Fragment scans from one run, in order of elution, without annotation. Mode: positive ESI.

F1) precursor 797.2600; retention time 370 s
281.0783	100
299.0888	26
539.1686	25
282.0829	13
540.1732	9
300.0941	6
281.0328	4
283.0817	3
322.1018	3
541.1690	2

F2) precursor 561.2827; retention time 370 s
259.0979	100
303.1933	33
304.1539	17
243.1715	17
260.0970	11
304.1950	11
281.0778	9
81.0303	6
305.1633	5
304.1246	5

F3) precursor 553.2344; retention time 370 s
495.1911	100
553.2366	54
480.1680	44
496.1895	38
550.2150	24
465.1428	24
297.0606	14
267.0571	14
192.0779	11
195.1056	11

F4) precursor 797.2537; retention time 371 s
281.0793	100
539.1686	27
299.0888	24
282.0809	18
281.0437	10
540.1608	9
480.1440	6
282.0518	5
565.2454	5
583.1384	5

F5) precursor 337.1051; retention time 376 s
337.1068	100
280.1396	12
275.1039	8
233.0983	7
245.0569	7
277.1349	7
335.1902	7
244.1243	7
296.0771	7
298.1031	7

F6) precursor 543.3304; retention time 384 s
471.2748	100
272.0579	49
472.2741	46
541.1906	42
412.2542	32
507.4999	26
159.1184	23
215.1431	23
173.1366	22
347.2422	22

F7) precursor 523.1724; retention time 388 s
281.0779	100
265.0811	57
299.0869	29
267.0972	17
283.0933	16
282.0864	15
523.1762	8
300.0482	7
197.1183	6
282.0182	6

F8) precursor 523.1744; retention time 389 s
281.0786	100
299.0879	74
265.0875	61
523.1795	44
282.0807	25
283.0914	23
233.0789	14
498.5150	14
281.1237	12
215.0355	12

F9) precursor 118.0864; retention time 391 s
118.0859	100
96.0238	11

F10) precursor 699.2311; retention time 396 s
376.1146	100
346.1061	82
377.1205	27
324.1263	22
354.1329	13
347.1048	11
325.1263	8
361.2333	7
417.1393	6
337.1440	5

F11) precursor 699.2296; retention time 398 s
376.1139	100
346.1076	72
365.1349	38
324.1218	33
363.0146	28
325.1230	23
230.0969	20
624.1846	20
453.1782	18
377.1224	18

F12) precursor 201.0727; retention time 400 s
187.0615	100
178.0574	53
201.0720	31
184.0856	15
179.0492	12
114.9693	11
139.0242	11
148.0413	10
149.0367	10
168.0577	10

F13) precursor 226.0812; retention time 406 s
203.0646	100
213.0534	79
175.0390	53
212.0702	53
224.0767	49
201.0530	45
187.0382	31
115.0542	31
185.0580	27
173.0648	26

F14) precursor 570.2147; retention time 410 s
570.2130	100
310.1044	16
338.0989	10
552.2098	8
355.1409	7
311.1115	7
339.1045	5
553.2043	5
295.0847	4
549.3201	4

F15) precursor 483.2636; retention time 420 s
200.1078	100
201.1131	15
308.1104	14
268.1730	11
483.2690	11
428.1166	11
273.0993	10
308.1351	10
251.0780	10
480.1575	9

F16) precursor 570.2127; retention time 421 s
570.2123	100
338.1023	34
310.1060	26
313.1393	10
339.1060	7
311.1105	6
257.0806	5
324.0896	5
310.0687	4
280.0617	4

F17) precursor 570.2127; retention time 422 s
570.2149	100
338.1019	32
310.1061	28
313.1448	21
257.0834	16
259.0976	7
339.1069	6
313.2735	5
311.1121	5
280.0616	4

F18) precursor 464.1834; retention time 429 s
464.1832	100
265.0837	66
222.0939	26
266.0851	12
329.3936	10
365.1735	7
133.0996	7
443.1478	7
313.1521	7
434.1639	6

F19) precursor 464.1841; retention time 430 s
265.0825	100
464.1844	95
222.0873	17
266.0846	14
321.0706	8
416.1570	7
119.0466	7
194.9493	7
229.0842	7
120.0869	6

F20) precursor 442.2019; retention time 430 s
200.1066	100
320.0975	16
423.1593	11
201.1090	10
195.0299	8
212.9613	8
342.0287	7
143.0712	7
288.0726	7
97.0996	6

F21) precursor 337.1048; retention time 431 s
337.1063	100
282.0769	19
256.0610	15
310.1004	11
295.0839	9
229.0866	9
237.0406	7
270.0800	7
83.0820	7
230.0945	7

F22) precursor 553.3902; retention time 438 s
553.3833	100
451.3210	49
189.1645	23
329.1503	22
244.0601	22
434.3148	22
535.3751	22
147.1191	20
536.3920	20
551.3378	20

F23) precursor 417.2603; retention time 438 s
417.2626	100
399.1833	11
151.1176	10
237.0700	9
337.9408	9
315.1719	9
272.0625	8
95.0841	8
216.9918	7
219.0562	7

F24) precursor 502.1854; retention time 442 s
502.1861	100
286.0720	61
258.0755	56
484.1796	8
381.2823	6
288.0856	5
259.0891	5
242.2826	5
202.0876	4
215.0605	4

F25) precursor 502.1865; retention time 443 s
258.0776	100
502.1813	83
286.0719	43
259.0847	22
287.0782	22
242.2832	18
189.0548	14
203.0653	10
215.0525	9
275.0889	9

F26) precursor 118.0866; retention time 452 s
118.0864	100
108.0219	12

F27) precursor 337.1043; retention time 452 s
337.1022	100
335.1272	42
133.1085	8
180.9923	7
237.2858	7
273.1601	7
133.0172	7
315.6865	6
335.2664	6
284.8684	6

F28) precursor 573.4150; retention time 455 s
397.2742	100
570.2271	73
435.3259	52
571.2254	47
573.4196	46
201.1667	39
363.2800	38
183.0918	31
145.1013	30
398.2803	30

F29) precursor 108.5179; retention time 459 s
96.0105	100
87.0047	82
105.0134	34

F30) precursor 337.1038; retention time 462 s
337.1037	100
335.1295	10
335.2049	10
316.6956	9
315.7024	8
220.1286	8
201.1553	7
315.1867	7
316.1880	7
221.1183	7

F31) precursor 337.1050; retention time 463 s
337.1027	100
335.1292	18
299.9041	11
252.1443	10
121.0663	10
121.0294	9
227.0719	8
129.0036	8
220.9675	8
287.1589	8

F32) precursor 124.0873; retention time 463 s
124.0880	100
84.9624	5

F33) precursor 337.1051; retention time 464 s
337.1060	100
98.9845	36
335.1210	31
233.1191	26
211.1123	18
306.1830	14
189.1066	12
228.0725	12
207.0665	11
112.1205	10

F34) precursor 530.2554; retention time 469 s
485.1963	100
189.0545	92
255.1018	31
486.2048	18
283.1339	16
203.0714	13
229.0885	13
190.0588	12
377.1020	11
269.1203	10

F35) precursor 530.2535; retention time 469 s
485.1982	100
189.0563	92
486.2106	31
203.0691	26
377.1102	16
283.1299	15
269.1138	14
190.0526	14
487.1951	14
255.0957	13

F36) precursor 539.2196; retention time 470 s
539.2205	100
272.0565	88
244.0615	41
521.2028	20
273.0623	19
274.0778	15
498.4870	14
281.0801	13
536.3695	11
104.1040	11

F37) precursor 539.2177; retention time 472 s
272.0558	100
539.2201	69
244.0605	45
250.1585	23
521.2109	12
273.0579	9
184.0733	7
274.0731	6
196.1144	6
234.1269	6

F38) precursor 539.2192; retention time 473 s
272.0552	100
539.2172	56
244.0593	44
273.0587	25
250.1579	24
521.2103	21
184.0727	12
274.0699	11
251.1620	9
536.3748	8

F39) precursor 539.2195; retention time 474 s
272.0560	100
539.2170	49
244.0607	48
250.1593	20
273.0588	18
521.2122	13
274.0717	11
184.0766	8
523.2182	8
275.0788	7

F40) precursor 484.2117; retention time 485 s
242.1167	100
484.2106	48
200.0725	14
148.9953	9
243.1213	9
229.0812	9
338.2795	9
428.1451	9
224.1046	9
188.0695	8

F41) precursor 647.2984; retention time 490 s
349.1409	100
321.1450	28
350.1434	19
322.1474	12
346.2457	11
345.2396	7
133.0882	3
390.1645	3
591.2844	2
454.0486	2

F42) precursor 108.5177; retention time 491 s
98.5123	100
106.3165	16
77.0029	11
87.0052	11
96.0090	10
97.5095	9

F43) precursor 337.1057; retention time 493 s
337.1070	100
234.1560	19
323.1187	16
308.0936	12
84.0833	10
294.1202	10
244.0603	10
266.1276	9
224.1086	9
267.0933	9

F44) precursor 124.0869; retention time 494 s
124.0876	100
84.9614	16

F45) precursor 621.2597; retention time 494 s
621.2624	100
338.1013	51
340.1147	27
310.1092	22
339.1111	15
390.0962	12
619.4330	9
252.1362	8
605.2592	8
438.1567	8

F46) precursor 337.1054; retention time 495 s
337.1036	100
234.1475	10
323.1213	10
240.9159	8
184.0871	8
179.0980	8
195.0787	8
314.8346	8
119.0496	7
149.1368	7

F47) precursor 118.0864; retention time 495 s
118.0854	100
105.5146	8

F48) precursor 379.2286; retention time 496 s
121.0281	100
311.1640	43
379.2300	16
312.1629	8
195.1296	6
122.0352	4
277.2848	4
368.1342	4
203.0649	3
311.1149	3

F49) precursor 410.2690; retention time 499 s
410.2684	100
180.0659	81
121.0281	25
164.0693	15
181.0705	12
248.1289	7
364.1462	7
342.2066	5
121.1007	5
385.1736	4

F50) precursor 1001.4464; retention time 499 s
349.1414	100
675.2938	35
367.1525	25
350.1430	15
676.2936	11
368.1574	7
390.1658	4
345.2439	4
351.1474	4
677.2912	3

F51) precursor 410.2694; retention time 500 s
410.2683	100
180.0656	67
121.0278	16
164.0700	7
181.0694	6
248.1297	6
342.2080	3
349.1358	3
122.0316	2
373.1464	2

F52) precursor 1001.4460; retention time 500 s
349.1422	100
367.1493	34
675.2935	33
350.1462	18
676.2930	11
368.1595	9
675.1795	4
390.1675	4
349.0786	4
675.2211	4

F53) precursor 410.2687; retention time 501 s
410.2692	100
180.0672	59
121.0292	26
164.0686	14
248.1327	9
181.0682	6
342.2063	4
86.0217	3
104.0344	3
162.0518	2

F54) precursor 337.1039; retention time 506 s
337.1050	100
319.2846	46
151.1022	25
163.1461	10
89.0579	9
242.0908	8
316.8612	7
244.0533	7
321.2920	7
202.9591	6

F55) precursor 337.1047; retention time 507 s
337.1033	100
319.2820	42
229.0879	9
277.0017	7
133.0794	6
219.1839	6
335.1663	6
99.9867	6
149.1289	6
215.0718	6

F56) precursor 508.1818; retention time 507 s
313.1421	100
508.1808	30
281.0779	21
265.0826	16
266.1512	16
271.0987	14
314.1422	11
257.0845	11
251.0645	10
299.0899	8

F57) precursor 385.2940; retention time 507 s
385.2951	100
257.0858	12
112.9885	12
215.8470	11
369.7271	11
336.8957	8
213.0543	7
240.0777	7
272.0610	7
315.0809	7

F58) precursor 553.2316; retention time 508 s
553.2374	100
286.0724	87
258.0775	76
259.0749	31
287.0734	29
536.2214	23
310.1094	21
535.2141	19
338.1040	19
250.1603	13

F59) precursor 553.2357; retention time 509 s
338.1045	100
310.1077	54
286.0699	41
553.2403	28
258.0774	20
268.0717	10
311.1123	10
339.1029	9
535.2214	9
288.0874	9

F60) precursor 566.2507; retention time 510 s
254.1185	100
105.0330	41
313.1426	35
255.1163	22
257.0779	14
337.1028	10
314.1433	5
563.2039	5
266.1500	5
230.0565	5

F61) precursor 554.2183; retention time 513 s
554.2186	100
338.1020	23
310.1073	17
286.0699	8
339.1053	6
311.1113	4
258.0781	3
536.2079	2
287.0756	2
280.0609	2

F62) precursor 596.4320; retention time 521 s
596.4301	100
537.3948	16
313.1454	8
435.3285	7
494.3688	6
337.1048	6
271.1030	6
538.4120	6
493.3368	5
529.1404	5

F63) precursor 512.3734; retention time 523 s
512.3746	100
435.3214	8
83.0497	7
453.3339	6
209.1010	6
116.0600	5
288.0841	5
171.1091	5
379.2623	5
123.0864	5

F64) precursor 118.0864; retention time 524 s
118.0859	100
94.9436	16

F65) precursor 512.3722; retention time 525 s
512.3726	100
335.1270	10
435.3236	8
100.0746	7
453.3322	7
313.2551	6
454.3426	5
311.2315	5
451.3360	4
131.0857	4

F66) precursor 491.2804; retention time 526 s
313.1434	100
314.1474	25
257.0828	13
271.0945	9
161.1328	8
258.0815	5
313.1010	5
491.2818	4
245.0798	4
315.1459	3

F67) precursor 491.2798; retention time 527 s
313.1435	100
314.1476	29
257.0821	22
271.0959	14
161.1339	12
252.1777	7
258.0805	7
491.2789	5
196.1075	5
259.0958	4

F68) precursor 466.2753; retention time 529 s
250.1591	100
466.2753	63
339.2882	31
234.1282	26
410.2729	22
132.0902	18
221.1211	17
121.0264	17
251.1613	17
89.0601	14

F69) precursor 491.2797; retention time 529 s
313.1431	100
252.1749	21
271.0953	18
314.1524	18
250.1645	14
257.0821	13
488.3640	13
251.1626	9
313.1073	9
489.3830	8

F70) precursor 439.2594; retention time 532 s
409.1881	100
409.6823	77
418.1869	43
402.1909	16
410.1915	15
133.0928	12
239.1495	12
188.1243	12
403.1897	12
279.1890	11

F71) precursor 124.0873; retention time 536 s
124.0876	100
124.0404	11
123.0350	8
123.0911	5
124.0589	5

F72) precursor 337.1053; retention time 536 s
337.1047	100
239.2276	11
335.1201	11
231.0692	9
206.1105	9
265.0761	8
244.0587	8
196.0337	8
211.1072	8
279.0558	8

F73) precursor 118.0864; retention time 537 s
118.0856	100
94.9405	9

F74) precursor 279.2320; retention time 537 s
279.2284	100
109.1037	21
123.1177	20
149.1413	14
167.1054	13
261.2214	12
245.1289	11
257.1838	11
151.1093	10
230.1024	10

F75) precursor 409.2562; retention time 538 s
409.2594	100
101.0013	14
245.0997	12
143.0394	12
273.0620	12
391.2983	12
211.1391	12
282.2026	12
367.1029	12
401.9752	11

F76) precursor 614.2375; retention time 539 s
614.2378	100
302.1004	24
258.0756	10
257.0839	10
545.1710	9
313.1384	9
300.0897	8
245.0742	7
287.0792	7
303.0982	6

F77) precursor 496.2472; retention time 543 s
257.0803	100
496.2475	95
313.1424	65
252.1781	62
215.0345	29
258.0817	26
314.1442	16
181.0925	12
251.1637	12
196.1160	12

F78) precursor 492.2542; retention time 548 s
250.1602	100
251.1639	16
234.1292	14
235.1354	13
220.1135	10
252.1694	4
196.1127	4

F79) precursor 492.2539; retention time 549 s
250.1591	100
251.1610	18
234.1267	16
235.1356	16
220.1148	14
313.1408	7
252.1722	4
196.1102	4
195.1007	3
182.0983	3

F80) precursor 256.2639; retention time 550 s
256.2668	100
205.0498	60
229.0479	48
227.0683	22
173.0265	21
243.0644	20
155.0640	19
207.9993	16
244.0715	16
195.0826	15

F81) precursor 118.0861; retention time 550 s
118.0864	100
76.9310	11

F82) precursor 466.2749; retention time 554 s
466.2701	100
250.1581	97
229.0866	40
339.2940	31
223.0588	19
251.1647	19
290.1645	18
172.1152	16
344.1648	14
287.1723	13

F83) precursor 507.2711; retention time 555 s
507.2751	100
313.1392	31
243.0641	19
203.0320	18
273.0797	16
281.0811	16
137.0240	15
327.1183	15
271.0607	15
299.1270	14

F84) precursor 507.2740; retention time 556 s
507.2714	100
203.0344	28
215.0337	25
229.0550	22
271.0547	21
257.0827	21
243.0571	20
255.0671	19
227.0381	17
273.0772	14

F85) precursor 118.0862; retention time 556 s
118.0880	100
108.5182	8

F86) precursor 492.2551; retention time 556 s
250.1603	100
313.1424	39
251.1605	20
220.1151	15
196.1109	14
370.1457	14
235.1381	14
257.0845	10
314.1491	9
234.1305	8

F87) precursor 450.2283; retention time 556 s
450.2288	100
300.0882	39
285.0632	33
288.0819	16
368.1465	13
256.0601	10
411.2053	10
313.0375	10
119.0908	10
322.6516	9

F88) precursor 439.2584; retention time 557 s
341.1231	100
313.1428	37
332.1162	31
350.1298	31
335.1112	12
381.2005	7
366.1555	7
375.1536	6
418.2064	6
314.1474	6

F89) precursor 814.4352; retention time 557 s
434.2315	100
366.1683	27
435.2378	20
403.1872	17
264.1018	9
242.1168	7
367.1701	7
398.1970	5
174.0563	4
335.1280	4

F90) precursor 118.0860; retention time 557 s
118.0858	100
103.9442	9

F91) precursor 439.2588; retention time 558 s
341.1237	100
350.1284	49
332.1185	48
313.1445	26
342.1301	11
375.6568	9
375.1493	9
359.1338	7
271.0996	7
381.2074	6

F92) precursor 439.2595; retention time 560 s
341.1215	100
350.1273	27
313.1421	23
381.2044	16
375.1525	15
437.2312	13
332.1194	13
342.1116	12
366.7956	9
439.2570	9

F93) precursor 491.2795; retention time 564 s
313.1436	100
250.1605	66
259.0995	20
234.1319	16
245.0822	16
257.0861	14
252.1706	13
235.1373	13
314.1482	12
271.0975	11

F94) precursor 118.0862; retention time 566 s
118.0877	100
94.9416	5

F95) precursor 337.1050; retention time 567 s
337.1032	100
326.1989	16
281.0584	13
121.9728	12
276.1558	12
85.0650	12
151.0842	12
271.0583	10
210.0632	10
317.1961	10

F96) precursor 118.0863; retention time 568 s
118.0863	100
97.0156	9

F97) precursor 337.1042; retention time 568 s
337.1029	100
175.0040	12
275.0032	12
229.0780	11
279.0172	11
83.0865	11
160.0460	11
243.7967	10
308.9086	10
213.1571	9

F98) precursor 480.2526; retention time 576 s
252.1755	100
424.1929	62
196.1120	43
480.2511	43
181.0867	19
253.1774	16
425.1916	12
182.0959	10
241.0892	10
198.1281	9

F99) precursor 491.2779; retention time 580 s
313.1436	100
314.1479	25
257.0810	11
203.0337	7
259.0987	5
245.0789	5
201.0565	4
258.0847	3
229.0815	3
216.0412	3

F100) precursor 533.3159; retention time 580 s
250.1590	100
251.1625	26
234.1275	13
235.1337	13
220.1135	13
252.1773	5
250.1088	5
248.1402	3
445.2754	3
260.1432	3

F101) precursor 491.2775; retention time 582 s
313.1432	100
271.0956	30
269.0720	18
242.1145	17
257.0750	16
339.1676	14
335.1371	12
200.0015	12
442.3029	12
259.0966	12

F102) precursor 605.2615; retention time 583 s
338.1020	100
310.1067	55
589.2740	31
339.1056	31
605.2664	27
590.2734	19
340.1197	14
587.2579	13
267.0558	9
250.1548	9

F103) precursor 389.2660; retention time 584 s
389.2699	100
370.2049	12
192.0088	10
353.6513	10
99.0421	10
349.1163	10
363.1459	10
160.1133	10
295.2237	9
185.0583	9

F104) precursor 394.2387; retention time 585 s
121.0292	100
326.1743	21
352.2495	11
122.0345	10
326.1306	8
343.1594	8
296.9660	7
322.2092	7
248.8608	7
233.0680	6

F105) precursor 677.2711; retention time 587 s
403.1908	100
677.2759	71
404.1880	11
281.0816	8
470.9947	7
199.1102	6
97.0696	5
407.1571	5
658.1535	5
675.2615	5

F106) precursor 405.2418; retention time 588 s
255.1002	100
189.0571	89
403.1888	65
405.2435	60
163.1465	39
269.1174	35
203.0683	19
187.0470	17
243.0983	16
256.1040	16

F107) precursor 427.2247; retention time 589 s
427.2199	100
381.2042	82
339.1540	25
382.2096	23
325.1427	15
163.8698	9
379.0723	9
196.1113	8
200.0824	7
241.0800	7

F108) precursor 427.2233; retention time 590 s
427.2219	100
381.2045	69
383.2137	11
323.7202	10
382.2063	10
133.0863	9
107.0861	8
149.1234	8
311.3857	8
174.1027	8

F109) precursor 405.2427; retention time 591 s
189.0554	100
403.1868	83
255.1001	71
405.2404	64
269.1182	38
229.0861	21
163.1488	18
203.0701	17
177.0544	14
95.0874	12

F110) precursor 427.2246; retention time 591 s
427.2230	100
381.2092	72
339.1627	23
382.2059	23
397.2845	14
193.1084	14
325.1448	14
345.2409	14
348.8557	13
313.1545	12

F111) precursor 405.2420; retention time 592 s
403.1879	100
255.1016	46
189.0549	34
405.2443	26
95.0849	11
163.1505	9
281.1216	8
149.1333	8
283.1337	7
311.1646	7

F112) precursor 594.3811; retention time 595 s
594.3793	100
580.3833	5
410.7515	4
359.2072	3
297.6973	3
401.7800	3
523.8295	3
581.3717	2
472.7881	2
354.2200	2

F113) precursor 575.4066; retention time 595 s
86.0964	100
518.8643	48
227.1756	38
250.1596	34
211.1439	29
519.3609	26
340.2583	25
183.1507	24
324.2285	24
381.2050	21

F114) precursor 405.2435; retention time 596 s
255.1015	100
189.0557	90
269.1178	55
405.2415	31
203.0705	31
163.1477	18
270.1223	18
243.1045	18
281.1156	16
295.1329	15

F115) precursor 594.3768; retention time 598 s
594.3796	100
354.2130	5
381.2167	5
467.2908	4
337.1107	4
337.0962	3
389.7677	3
586.3909	3
252.1789	3
345.2367	3

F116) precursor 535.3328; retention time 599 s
252.1749	100
253.1772	21
196.1117	15
181.0905	6
535.3281	5
313.1452	4
197.1150	4
237.1531	3
250.1574	3
447.2804	3

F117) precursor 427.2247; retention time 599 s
427.2227	100
381.2097	13
90.9719	13
141.9834	13
102.9705	12
320.3182	12
425.3537	12
217.0529	12
229.0827	11
321.0798	11

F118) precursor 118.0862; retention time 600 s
118.0844	100
76.9339	19
108.0144	9
115.9639	6
112.9567	5

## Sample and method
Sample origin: Citrus sinensis
Acquired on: maXis 4G
Preparation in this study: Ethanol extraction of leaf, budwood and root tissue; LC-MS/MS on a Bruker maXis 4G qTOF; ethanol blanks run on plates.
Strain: Hamlin scion
Genotype: rootstock Swingle
Setting: orchard grove
Health: Sick
Extract: ethanol
Disease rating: 3.5
Material: Roots
Data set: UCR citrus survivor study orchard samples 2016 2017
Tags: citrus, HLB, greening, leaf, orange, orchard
